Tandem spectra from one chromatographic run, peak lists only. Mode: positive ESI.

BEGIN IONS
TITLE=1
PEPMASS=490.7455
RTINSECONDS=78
110.0701 75
116.0689 113
129.1008 74
244.1286 76
245.1305 76
341.1813 73
360.6873 999
361.1892 393
361.6910 94
488.2512 68
END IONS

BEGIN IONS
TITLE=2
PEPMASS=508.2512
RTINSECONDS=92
86.0948 149
110.0700 456
129.1003 50
136.0741 41
215.1373 44
227.1132 169
245.1856 84
391.2115 75
419.2012 99
508.2517 999
END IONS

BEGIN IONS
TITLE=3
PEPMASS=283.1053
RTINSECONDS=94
84.0821 260
86.0944 293
110.0704 265
111.0733 260
116.0667 256
144.0816 999
159.0927 218
183.0924 283
197.1231 409
283.1066 506
END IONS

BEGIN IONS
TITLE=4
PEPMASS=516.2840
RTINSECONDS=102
86.0952 622
87.0978 32
118.0853 98
129.1004 77
143.1165 43
171.1130 190
175.1066 170
288.1917 999
289.1967 142
329.1827 33
END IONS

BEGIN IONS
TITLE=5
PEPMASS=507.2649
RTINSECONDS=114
84.0795 118
110.0696 559
120.0791 77
129.1007 96
147.1105 50
227.1115 94
244.1659 311
266.1585 104
437.2058 52
507.2633 999
END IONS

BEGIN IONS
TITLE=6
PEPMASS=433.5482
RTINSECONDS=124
86.0950 269
110.0696 417
217.1187 483
221.1032 297
285.1016 203
296.1589 173
314.1729 199
388.1673 999
388.6718 314
413.1619 196
END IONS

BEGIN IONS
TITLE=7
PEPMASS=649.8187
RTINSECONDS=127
217.1176 452
221.1023 224
235.1183 166
285.1017 191
314.1707 999
315.1731 169
413.1597 157
493.2354 210
541.7635 156
649.8168 906
END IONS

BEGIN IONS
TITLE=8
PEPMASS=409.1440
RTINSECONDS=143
83.0385 232
86.0740 121
139.0881 915
153.0638 227
167.0759 481
169.0910 130
195.0645 999
197.0788 199
215.0856 639
298.1029 299
END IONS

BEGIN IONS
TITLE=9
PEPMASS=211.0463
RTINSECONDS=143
86.0557 93
98.0135 37
114.0381 31
138.0632 51
154.0020 111
155.0074 17
155.0816 30
183.0643 112
195.0017 47
211.0464 999
END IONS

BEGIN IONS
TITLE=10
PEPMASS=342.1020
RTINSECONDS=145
86.0607 121
183.0755 100
211.0595 116
229.0629 999
230.0656 109
342.1019 224
END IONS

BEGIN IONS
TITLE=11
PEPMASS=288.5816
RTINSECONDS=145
86.0663 239
110.0332 999
111.0356 61
116.0305 735
161.0547 46
178.0737 244
223.0800 395
224.0828 50
251.0656 451
252.0681 76
END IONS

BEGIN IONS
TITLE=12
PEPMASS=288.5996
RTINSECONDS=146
86.0717 253
110.0400 999
111.0419 59
116.0376 796
117.0407 50
178.0845 228
223.0939 405
224.0969 49
251.0815 485
252.0839 72
END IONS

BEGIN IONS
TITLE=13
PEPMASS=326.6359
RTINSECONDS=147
86.0770 361
130.0214 171
147.0445 250
169.0974 235
185.1254 421
197.0862 176
213.1143 188
227.0543 144
244.0777 999
310.1463 154
END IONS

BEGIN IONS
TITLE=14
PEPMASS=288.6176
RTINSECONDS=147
86.0770 264
110.0469 999
111.0490 57
116.0450 746
161.0743 53
178.0955 256
223.1076 380
224.1103 52
251.0967 462
252.0993 62
END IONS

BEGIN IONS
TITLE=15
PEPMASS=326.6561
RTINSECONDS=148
86.0822 489
116.0526 172
128.0867 592
147.0536 199
169.1073 224
185.1368 379
197.0998 186
213.1277 189
244.0924 999
310.1664 154
END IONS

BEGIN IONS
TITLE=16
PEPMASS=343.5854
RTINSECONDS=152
86.0659 375
112.0483 290
116.0291 258
127.0421 211
142.0495 251
155.0269 249
169.0493 218
186.0705 144
214.0564 343
229.0760 999
END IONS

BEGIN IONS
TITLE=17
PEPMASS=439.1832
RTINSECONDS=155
86.0741 340
116.0409 193
183.1037 440
211.0919 999
212.0947 110
229.0979 390
324.1481 635
325.1502 117
326.1273 358
439.1833 887
END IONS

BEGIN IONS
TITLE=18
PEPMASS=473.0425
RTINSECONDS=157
120.0208 70
217.0261 158
229.0415 999
230.0442 101
245.0072 113
376.0376 59
473.0420 79
END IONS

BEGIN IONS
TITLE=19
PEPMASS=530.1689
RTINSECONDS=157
120.0509 84
127.0549 327
155.0436 265
229.0992 999
230.1019 132
284.0702 38
302.0770 116
376.1326 85
399.1062 43
530.1694 196
END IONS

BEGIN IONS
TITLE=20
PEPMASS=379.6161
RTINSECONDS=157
102.0292 445
118.0567 999
120.0509 327
143.0824 619
171.0713 466
217.0806 807
227.0475 589
245.0688 771
268.1011 505
344.0990 801
END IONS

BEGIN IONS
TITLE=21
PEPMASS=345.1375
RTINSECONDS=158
86.0742 319
110.0432 999
116.0414 587
166.0204 120
178.0907 466
183.1038 125
223.1014 485
229.0992 758
251.0896 898
252.0922 135
END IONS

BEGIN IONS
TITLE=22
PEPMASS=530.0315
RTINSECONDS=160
120.0197 47
127.0220 144
155.0029 178
229.0395 999
230.0419 117
274.0179 32
301.9984 116
376.0342 82
399.0023 38
530.0314 157
END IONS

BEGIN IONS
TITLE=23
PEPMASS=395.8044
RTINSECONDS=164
120.1080 428
136.1070 497
145.1100 999
156.1168 383
157.1117 287
203.1300 566
217.1477 696
229.1504 827
229.2095 347
394.2707 358
END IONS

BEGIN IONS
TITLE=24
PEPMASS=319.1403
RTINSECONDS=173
132.0578 81
136.0502 64
160.0516 136
178.0597 999
179.0651 112
205.0696 254
206.0576 208
273.1349 855
274.1366 158
319.1390 318
END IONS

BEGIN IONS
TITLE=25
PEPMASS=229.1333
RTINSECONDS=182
91.0546 50
108.0430 961
114.0529 55
122.0956 87
138.0802 90
148.0755 999
149.0786 122
181.0945 128
211.1286 122
229.1342 969
END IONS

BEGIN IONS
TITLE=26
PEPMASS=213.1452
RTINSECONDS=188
86.0944 18
95.0040 21
114.0883 19
128.0599 19
135.0813 17
156.1782 26
164.1043 24
186.0962 24
195.1040 18
213.1460 999
END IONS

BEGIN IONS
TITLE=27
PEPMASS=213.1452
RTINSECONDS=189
81.0662 34
86.0536 32
86.0951 43
87.1031 43
109.1027 35
140.1436 45
149.1385 45
166.0854 30
184.1482 34
213.1433 999
END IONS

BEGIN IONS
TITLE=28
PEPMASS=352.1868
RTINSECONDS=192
123.0553 87
124.0574 29
137.1041 40
167.1177 31
179.1177 757
180.1155 51
193.1331 30
235.1076 999
236.1089 134
352.1858 486
END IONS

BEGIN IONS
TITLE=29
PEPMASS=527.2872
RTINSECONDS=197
172.0762 106
182.0625 32
200.0709 999
201.0752 108
229.1551 233
230.1615 37
271.1452 315
272.1481 45
299.1397 329
300.1431 80
END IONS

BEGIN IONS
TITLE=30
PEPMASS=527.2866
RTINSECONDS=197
86.0940 96
172.0767 95
200.0706 999
229.1558 420
244.1445 62
271.1458 216
272.1436 57
273.1372 91
299.1383 468
300.1449 147
END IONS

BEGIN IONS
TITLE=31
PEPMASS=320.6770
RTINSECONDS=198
86.0948 261
116.0696 991
147.0568 131
174.0637 155
192.0763 495
202.0632 122
220.0724 331
287.1497 999
288.1574 274
315.1466 392
END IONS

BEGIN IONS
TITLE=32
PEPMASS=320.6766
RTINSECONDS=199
86.0951 498
116.0697 737
119.0607 335
146.0692 229
192.0765 574
202.0594 260
220.0695 791
287.1508 999
315.1497 341
316.1420 272
END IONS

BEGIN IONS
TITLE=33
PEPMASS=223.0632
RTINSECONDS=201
106.0596 191
110.0673 144
138.0689 245
163.0779 180
179.0346 150
191.9986 239
196.9792 347
199.0805 203
207.0318 323
209.0118 999
END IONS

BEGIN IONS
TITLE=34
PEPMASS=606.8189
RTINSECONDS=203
120.0807 113
136.0736 524
154.1229 110
155.0813 125
217.1323 141
230.1134 999
337.2249 123
344.1809 319
365.2174 177
583.3236 183
END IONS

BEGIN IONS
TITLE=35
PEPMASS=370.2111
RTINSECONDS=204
160.0494 148
178.0606 727
188.0465 130
206.0559 428
211.1448 91
229.1547 489
273.1334 999
274.1364 130
301.1285 534
302.1320 91
END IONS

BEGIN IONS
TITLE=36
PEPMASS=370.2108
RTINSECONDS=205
86.0948 132
178.0605 432
183.1492 175
188.0450 102
206.0558 364
229.1538 772
273.1334 999
274.1362 149
301.1290 700
302.1318 102
END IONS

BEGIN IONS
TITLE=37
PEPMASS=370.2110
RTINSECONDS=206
86.0956 161
160.0510 175
178.0610 517
183.1487 178
206.0564 419
229.1542 854
273.1345 999
274.1375 184
301.1295 843
302.1343 104
END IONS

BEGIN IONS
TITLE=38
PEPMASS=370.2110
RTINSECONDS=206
86.0953 145
178.0609 788
183.1476 175
206.0557 328
211.1434 104
229.1554 834
273.1350 999
274.1365 152
301.1320 852
302.1355 166
END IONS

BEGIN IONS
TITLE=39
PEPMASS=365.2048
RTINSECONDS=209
94.0288 65
148.0756 870
149.0781 127
242.0814 579
252.1165 85
266.1310 73
267.1414 61
326.1879 61
363.1694 586
365.2049 999
END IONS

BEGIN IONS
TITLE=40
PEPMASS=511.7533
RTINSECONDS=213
201.0047 78
219.0191 102
279.0309 149
280.0543 84
481.0899 97
491.2381 90
491.7398 105
500.2452 999
500.7501 334
501.2494 146
END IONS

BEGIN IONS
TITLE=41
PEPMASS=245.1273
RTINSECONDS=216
82.0649 86
84.0781 96
86.0956 175
98.0603 148
120.0793 216
140.1422 172
154.0467 89
154.0693 182
200.1051 93
245.1308 999
END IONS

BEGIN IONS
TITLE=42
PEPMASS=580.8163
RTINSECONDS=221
84.0467 71
120.0754 104
179.1533 223
207.1483 265
217.1290 68
227.1027 77
235.1436 999
236.1461 120
326.1714 81
344.1807 215
END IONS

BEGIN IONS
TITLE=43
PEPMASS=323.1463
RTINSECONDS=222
84.9590 81
130.0497 63
173.1270 53
221.0918 70
224.0567 60
241.1157 55
265.8500 58
276.1373 66
321.0965 115
323.1464 999
END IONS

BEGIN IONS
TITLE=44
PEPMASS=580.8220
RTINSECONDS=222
86.0943 125
179.1514 111
207.1491 236
208.1480 85
229.1130 99
235.1435 999
236.1464 363
327.2091 78
342.1795 88
344.1801 99
END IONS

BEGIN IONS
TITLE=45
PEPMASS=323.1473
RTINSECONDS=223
130.0509 80
146.0045 89
157.0821 83
166.0846 83
201.1798 89
277.2280 105
280.1343 97
296.1291 83
317.0995 233
323.1462 999
END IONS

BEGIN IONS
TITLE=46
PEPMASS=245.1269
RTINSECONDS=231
98.0570 423
99.0791 121
120.0807 811
121.0835 121
128.9504 133
130.0769 141
154.0720 337
159.1048 235
187.0313 121
245.1303 999
END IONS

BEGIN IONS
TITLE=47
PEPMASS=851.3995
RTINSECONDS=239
139.0119 57
243.9367 70
294.9366 63
437.1927 999
438.1856 201
499.6611 53
611.3997 81
634.5218 55
716.3732 57
808.0004 120
END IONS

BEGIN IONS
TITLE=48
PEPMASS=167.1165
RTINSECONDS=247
84.9593 899
103.0522 125
120.0780 225
125.9884 210
136.0947 107
139.0811 103
139.1239 277
143.9955 431
154.0581 162
167.1170 999
END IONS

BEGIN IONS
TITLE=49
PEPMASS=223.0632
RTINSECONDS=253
111.0444 227
138.9613 248
154.0661 248
160.9902 227
191.0014 489
199.1092 283
207.0338 559
209.0087 290
210.9422 255
223.0641 999
END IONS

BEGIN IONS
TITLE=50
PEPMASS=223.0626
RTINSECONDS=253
129.1045 204
136.0756 197
190.0584 261
194.0085 197
195.0366 318
196.0368 216
197.0122 185
209.0115 197
219.0141 185
223.0659 999
END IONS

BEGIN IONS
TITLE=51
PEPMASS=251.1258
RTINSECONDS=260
121.0281 911
123.1187 852
186.9958 941
195.0290 852
211.1597 764
213.0625 823
217.1953 705
219.0158 999
228.9894 676
237.0451 882
END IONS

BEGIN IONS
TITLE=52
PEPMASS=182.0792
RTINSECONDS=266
98.0166 82
130.9692 87
135.0931 106
138.0722 151
153.1406 193
155.1150 132
156.0520 85
159.9699 130
163.0381 87
182.0784 999
END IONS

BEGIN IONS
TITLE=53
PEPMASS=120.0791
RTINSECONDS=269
84.9563 94
103.0582 262
105.0709 129
115.0096 118
120.0768 999
END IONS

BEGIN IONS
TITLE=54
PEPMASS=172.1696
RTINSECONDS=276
83.0829 125
110.0925 86
126.0913 111
126.1259 111
148.9603 100
153.9592 111
160.0835 100
161.0606 128
167.0450 93
172.1702 999
END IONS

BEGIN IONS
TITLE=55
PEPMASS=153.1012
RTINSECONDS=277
82.0486 46
92.0472 52
93.0193 58
109.0648 48
121.0763 62
122.0831 52
123.0877 85
124.0906 54
147.0330 58
153.1007 999
END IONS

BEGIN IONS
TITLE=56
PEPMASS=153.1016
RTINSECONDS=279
100.0254 97
110.0589 166
123.0920 232
124.0976 87
126.0767 72
135.0877 118
136.0713 118
136.0932 87
142.0289 94
153.1029 999
END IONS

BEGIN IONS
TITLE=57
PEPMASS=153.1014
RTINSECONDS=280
81.0651 59
82.0637 47
84.0805 47
123.0881 122
134.9271 45
135.0921 172
138.0449 75
142.0283 63
142.9670 59
153.1032 999
END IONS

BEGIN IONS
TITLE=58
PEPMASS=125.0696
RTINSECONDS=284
80.0477 77
84.9577 200
97.0784 55
109.0265 123
120.9761 98
125.0702 999
END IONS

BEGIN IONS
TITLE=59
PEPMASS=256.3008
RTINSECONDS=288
83.9795 143
85.1009 165
107.0134 129
197.1311 152
200.0703 120
202.0486 147
202.9907 178
211.0745 174
211.1440 254
256.2982 999
END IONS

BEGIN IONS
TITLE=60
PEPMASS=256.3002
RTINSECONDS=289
86.0949 103
110.0727 107
112.0324 107
123.0272 146
149.0133 232
171.1370 146
197.1252 116
238.1104 150
243.1073 137
256.3031 999
END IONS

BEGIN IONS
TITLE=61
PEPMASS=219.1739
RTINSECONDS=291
84.0899 90
97.9883 65
105.0360 81
135.1145 57
136.1095 100
137.0836 62
163.1097 174
173.0895 60
190.9580 62
219.1770 999
END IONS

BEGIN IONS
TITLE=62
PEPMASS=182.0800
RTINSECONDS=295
112.0538 109
136.1012 98
138.0623 158
140.0667 101
153.1384 173
155.1222 263
161.9728 120
163.0933 165
164.0650 176
182.0817 999
END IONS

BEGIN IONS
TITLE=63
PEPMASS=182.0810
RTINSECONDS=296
92.9046 107
124.0518 120
153.1343 182
155.1153 206
160.0476 120
160.0714 111
164.0711 297
165.0737 120
178.0777 103
182.0785 999
END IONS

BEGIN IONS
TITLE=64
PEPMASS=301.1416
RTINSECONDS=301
91.0591 73
128.1075 79
221.8771 85
236.0027 79
245.0781 113
256.0221 67
274.0698 116
276.2607 73
295.0502 76
301.1418 999
END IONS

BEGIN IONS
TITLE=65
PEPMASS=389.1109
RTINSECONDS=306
167.0517 145
207.0327 155
209.0064 245
223.0643 999
224.0733 150
225.0439 495
226.0464 207
227.0238 323
297.0818 171
299.0597 430
END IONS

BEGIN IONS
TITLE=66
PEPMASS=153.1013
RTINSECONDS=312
97.0402 101
110.0586 87
121.0682 71
122.0847 202
123.0831 121
131.9689 54
134.0507 81
135.0924 172
144.9657 61
153.1023 999
END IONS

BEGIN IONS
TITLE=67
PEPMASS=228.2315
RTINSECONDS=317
86.0925 146
90.9691 61
91.0236 160
125.0687 72
128.9473 69
129.0702 61
181.0944 146
218.9425 102
226.1564 63
228.2309 999
END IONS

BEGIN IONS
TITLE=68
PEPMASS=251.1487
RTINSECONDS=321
105.0349 147
109.0633 108
110.0693 260
167.1149 166
178.1321 205
183.0445 112
195.1184 190
221.1188 147
223.1564 124
251.1471 999
END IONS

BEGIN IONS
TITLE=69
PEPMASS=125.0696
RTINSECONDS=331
84.9597 271
97.0775 148
120.9797 76
125.0711 999
END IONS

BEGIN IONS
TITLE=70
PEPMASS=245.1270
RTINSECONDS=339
120.0782 999
121.0950 642
124.0870 428
128.1050 535
131.0498 464
169.1570 624
181.0956 857
212.8881 500
237.0394 482
238.9370 446
END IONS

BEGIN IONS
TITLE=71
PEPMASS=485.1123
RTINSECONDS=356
205.0948 21
221.9835 20
223.0697 22
299.0579 47
299.1514 18
301.0617 21
301.0919 19
411.1288 20
455.5577 24
485.1133 999
END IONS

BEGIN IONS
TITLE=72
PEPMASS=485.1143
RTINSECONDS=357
136.0661 84
146.0999 69
154.0143 77
225.0591 86
242.0975 64
272.9534 62
370.0993 71
430.5185 62
443.2285 91
485.1117 999
END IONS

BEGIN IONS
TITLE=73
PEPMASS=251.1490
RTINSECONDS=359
82.0489 166
101.0255 124
110.0653 265
189.1119 141
194.0685 141
207.0861 124
217.1628 137
234.1193 129
249.1191 129
251.1516 999
END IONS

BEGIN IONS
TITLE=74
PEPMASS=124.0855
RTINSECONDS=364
79.0495 133
84.9578 106
106.0681 110
124.0855 999
END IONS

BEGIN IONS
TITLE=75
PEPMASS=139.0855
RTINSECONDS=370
96.0625 43
113.0988 48
121.0272 50
121.0472 72
121.0757 374
122.0789 55
124.9680 38
139.0861 999
END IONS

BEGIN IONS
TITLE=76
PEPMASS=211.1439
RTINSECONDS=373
86.0944 131
98.0600 43
140.1497 17
154.0702 46
155.1508 27
156.0844 19
183.1499 95
184.1522 29
185.1684 44
211.1447 999
END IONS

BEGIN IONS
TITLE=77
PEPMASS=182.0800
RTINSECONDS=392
84.0774 77
86.0985 66
110.0627 106
138.0718 82
140.0693 66
141.0660 82
155.1167 82
156.0621 120
164.0660 135
182.0807 999
END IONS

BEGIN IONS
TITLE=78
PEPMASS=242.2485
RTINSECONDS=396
86.0961 64
114.0344 57
120.0688 67
158.1653 64
184.0485 62
224.2328 79
226.1117 76
226.1826 74
235.1269 76
242.2483 999
END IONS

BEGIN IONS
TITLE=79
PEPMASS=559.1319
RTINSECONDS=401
225.0446 33
266.9994 26
355.0718 35
357.0643 38
360.1891 26
367.0382 21
373.0940 42
375.0891 33
466.1774 22
559.1321 999
END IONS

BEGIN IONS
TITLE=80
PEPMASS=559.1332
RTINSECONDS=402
223.0672 36
225.0592 28
227.0401 39
299.0739 30
355.0707 32
356.0808 20
357.0698 42
373.1016 21
374.1076 28
559.1306 999
END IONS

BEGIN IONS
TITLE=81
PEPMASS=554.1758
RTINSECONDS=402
207.0318 283
223.0622 847
225.0425 999
268.9854 324
297.0903 342
299.0630 359
300.0628 301
355.0714 482
356.0703 301
371.0990 660
END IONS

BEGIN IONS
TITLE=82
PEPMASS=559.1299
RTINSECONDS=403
183.9743 75
197.1385 77
214.0087 70
223.0601 124
301.0627 95
458.1155 75
489.0134 108
509.7317 83
534.9910 75
559.1302 999
END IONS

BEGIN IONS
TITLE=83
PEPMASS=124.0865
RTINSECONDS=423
107.0697 88
124.0895 999
END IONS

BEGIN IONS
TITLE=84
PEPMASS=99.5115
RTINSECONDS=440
82.0672 63
83.0836 63
88.0031 353
92.9970 123
97.0086 999
END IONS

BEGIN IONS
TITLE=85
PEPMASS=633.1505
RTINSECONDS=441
224.0604 76
225.0477 44
228.0344 44
283.0307 72
299.0674 35
301.0630 43
357.0757 44
371.0895 38
373.1040 75
633.1525 999
END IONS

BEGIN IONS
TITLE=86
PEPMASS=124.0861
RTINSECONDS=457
74.9366 43
84.0460 89
106.0723 99
124.0863 999
END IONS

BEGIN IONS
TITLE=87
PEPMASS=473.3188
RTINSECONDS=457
155.0976 96
173.0377 148
249.0665 618
305.1311 738
306.1218 104
361.1931 941
362.1943 406
417.2526 999
418.2576 650
473.3192 670
END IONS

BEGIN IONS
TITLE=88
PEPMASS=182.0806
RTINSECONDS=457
116.0516 67
118.0595 54
121.0381 47
123.0914 56
125.0632 132
138.0806 45
164.0706 94
165.1037 43
165.1597 38
182.0820 999
END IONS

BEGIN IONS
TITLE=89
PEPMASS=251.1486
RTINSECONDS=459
110.0522 79
110.0717 132
111.0696 98
166.0477 113
166.1221 139
178.1116 88
195.1123 135
211.1184 76
235.1497 91
251.1507 999
END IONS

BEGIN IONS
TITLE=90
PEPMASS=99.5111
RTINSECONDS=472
74.9376 95
79.9913 190
88.0039 620
89.0013 204
97.0079 999
98.0089 168
END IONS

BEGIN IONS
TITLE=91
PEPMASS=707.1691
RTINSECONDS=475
225.0394 96
299.0646 85
356.0657 50
371.1025 104
372.1045 48
373.0983 88
430.0882 60
431.0863 50
447.1168 50
707.1681 999
END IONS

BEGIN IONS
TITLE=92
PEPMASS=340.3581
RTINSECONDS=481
88.0730 128
116.0632 39
128.1088 41
139.1457 44
167.0890 37
229.1445 41
298.9829 38
303.3054 50
338.3469 162
340.3588 999
END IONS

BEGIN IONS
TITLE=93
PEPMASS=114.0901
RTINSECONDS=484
92.9438 81
93.9555 62
97.0055 49
99.0049 219
100.0042 78
108.0106 177
108.9994 99
111.0160 75
114.0907 999
END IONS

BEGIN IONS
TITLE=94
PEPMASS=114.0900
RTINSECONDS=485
95.9967 36
99.0046 254
102.9408 78
111.0165 81
114.0901 999
END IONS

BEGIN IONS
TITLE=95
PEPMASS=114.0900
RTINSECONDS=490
80.9878 94
91.0019 80
96.0107 85
99.0059 82
102.0077 109
114.0917 999
END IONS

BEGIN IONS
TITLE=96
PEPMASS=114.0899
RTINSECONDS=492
79.0479 88
90.0009 76
114.0902 999
END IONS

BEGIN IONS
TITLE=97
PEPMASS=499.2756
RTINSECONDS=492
121.0143 81
162.9036 152
230.0276 78
242.8377 71
251.1309 78
284.8136 78
317.1379 78
420.0312 274
464.2712 85
499.2779 999
END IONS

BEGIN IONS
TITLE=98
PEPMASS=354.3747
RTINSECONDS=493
83.0847 42
102.0881 158
186.9823 42
191.0759 47
197.9677 47
205.1567 62
258.0998 44
284.8190 47
352.3654 75
354.3733 999
END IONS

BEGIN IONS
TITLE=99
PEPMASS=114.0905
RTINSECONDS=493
92.9508 126
101.5133 166
102.9438 78
114.0889 999
END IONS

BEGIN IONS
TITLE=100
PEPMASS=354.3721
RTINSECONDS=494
100.0727 155
102.0901 208
159.0828 129
167.0308 68
175.1234 97
210.0565 129
276.8806 79
283.0578 101
310.3502 108
354.3734 999
END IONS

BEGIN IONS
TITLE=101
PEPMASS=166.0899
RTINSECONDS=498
95.0503 63
103.0519 75
119.0938 126
120.0807 999
124.0840 129
125.0776 93
136.0928 87
148.0760 141
150.0536 81
166.0895 393
END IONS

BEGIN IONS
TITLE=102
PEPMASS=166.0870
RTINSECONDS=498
79.0525 51
104.0552 47
120.0790 999
121.0835 61
124.0867 170
126.0922 73
139.1234 119
148.0773 85
150.0902 66
154.9509 59
END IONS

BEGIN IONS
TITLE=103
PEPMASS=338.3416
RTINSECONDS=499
81.0682 109
97.0713 121
120.0788 152
196.1042 113
205.1950 105
210.0037 117
219.2110 137
233.1275 148
244.8438 121
338.3430 999
END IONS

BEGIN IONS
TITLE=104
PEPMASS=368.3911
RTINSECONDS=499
88.0741 98
144.1341 148
164.0010 50
182.1032 67
184.8845 35
282.3194 48
326.3415 75
330.2183 56
342.2214 48
368.3870 999
END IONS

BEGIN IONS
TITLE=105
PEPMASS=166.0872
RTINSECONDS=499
80.9467 66
95.0579 50
106.0704 45
109.0767 69
120.0785 999
122.0821 69
124.0861 251
139.1197 66
149.0628 47
166.0878 246
END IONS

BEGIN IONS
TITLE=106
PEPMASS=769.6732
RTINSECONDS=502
178.9999 184
180.9835 94
194.9951 264
197.0112 282
198.9955 131
213.0067 220
214.9890 103
229.0009 196
230.0031 143
769.6777 999
END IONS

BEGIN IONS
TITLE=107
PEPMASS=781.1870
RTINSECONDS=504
225.0437 179
299.0615 249
300.0610 175
355.0692 223
356.0729 134
371.1024 215
372.1016 167
373.0977 151
431.0885 134
781.1862 999
END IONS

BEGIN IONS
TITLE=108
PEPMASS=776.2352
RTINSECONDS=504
223.0635 451
225.0419 514
285.0075 444
299.0605 659
355.0672 563
359.0258 291
371.1028 999
372.1004 360
429.0902 366
445.1206 381
END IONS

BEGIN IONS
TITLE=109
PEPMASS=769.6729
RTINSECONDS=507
179.0008 388
180.9790 113
194.9957 304
197.0100 370
198.9898 239
210.9908 115
213.0040 307
214.9839 262
229.0031 371
769.6793 999
END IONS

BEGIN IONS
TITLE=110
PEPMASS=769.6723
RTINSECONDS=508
164.9837 106
179.0009 115
194.9950 225
196.9725 171
197.0116 281
198.9894 159
210.9933 119
213.0082 300
229.0012 258
769.6769 999
END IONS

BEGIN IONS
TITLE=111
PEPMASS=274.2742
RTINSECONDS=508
99.0775 355
120.0827 999
192.8699 406
212.2408 457
229.1150 355
235.0760 322
237.0403 322
253.9096 339
256.1353 389
259.1438 440
END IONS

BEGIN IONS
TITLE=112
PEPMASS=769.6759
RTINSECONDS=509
179.0002 212
180.9796 116
194.9973 149
196.9737 85
197.0119 282
198.9893 225
213.0049 229
214.9860 129
229.0021 315
769.6766 999
END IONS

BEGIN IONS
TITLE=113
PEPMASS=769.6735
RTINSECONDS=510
178.9989 334
180.9792 240
194.9950 272
197.0098 350
210.9933 126
213.0047 321
214.9852 256
229.0036 357
247.0132 117
769.6730 999
END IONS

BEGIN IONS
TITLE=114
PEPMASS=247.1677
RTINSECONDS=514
110.0819 106
124.0874 999
129.1033 97
136.0773 89
148.0842 130
182.1101 81
202.0984 130
202.1326 89
230.1183 89
231.1386 89
END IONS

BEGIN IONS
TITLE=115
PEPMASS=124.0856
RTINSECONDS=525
83.0583 50
107.0680 29
108.0398 20
116.9681 32
124.0861 999
END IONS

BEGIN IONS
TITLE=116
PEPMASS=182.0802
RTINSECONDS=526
117.0558 82
121.9681 97
136.0993 101
140.0466 130
140.0722 104
153.1415 190
163.0663 89
164.0796 280
165.1024 86
182.0778 999
END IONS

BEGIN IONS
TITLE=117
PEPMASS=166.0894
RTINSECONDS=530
103.0528 58
120.0801 999
122.0629 42
124.0874 282
125.0832 134
126.0661 58
131.0491 34
135.0874 45
149.0603 63
END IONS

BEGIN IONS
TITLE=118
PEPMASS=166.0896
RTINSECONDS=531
108.0657 112
109.0700 112
120.0794 999
121.0832 129
122.0827 112
124.0811 253
125.0812 124
131.0479 141
140.1338 120
149.0462 178
END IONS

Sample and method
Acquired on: maXis 4G
This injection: run type: blank
Project: AMG Bloom Attack
Repository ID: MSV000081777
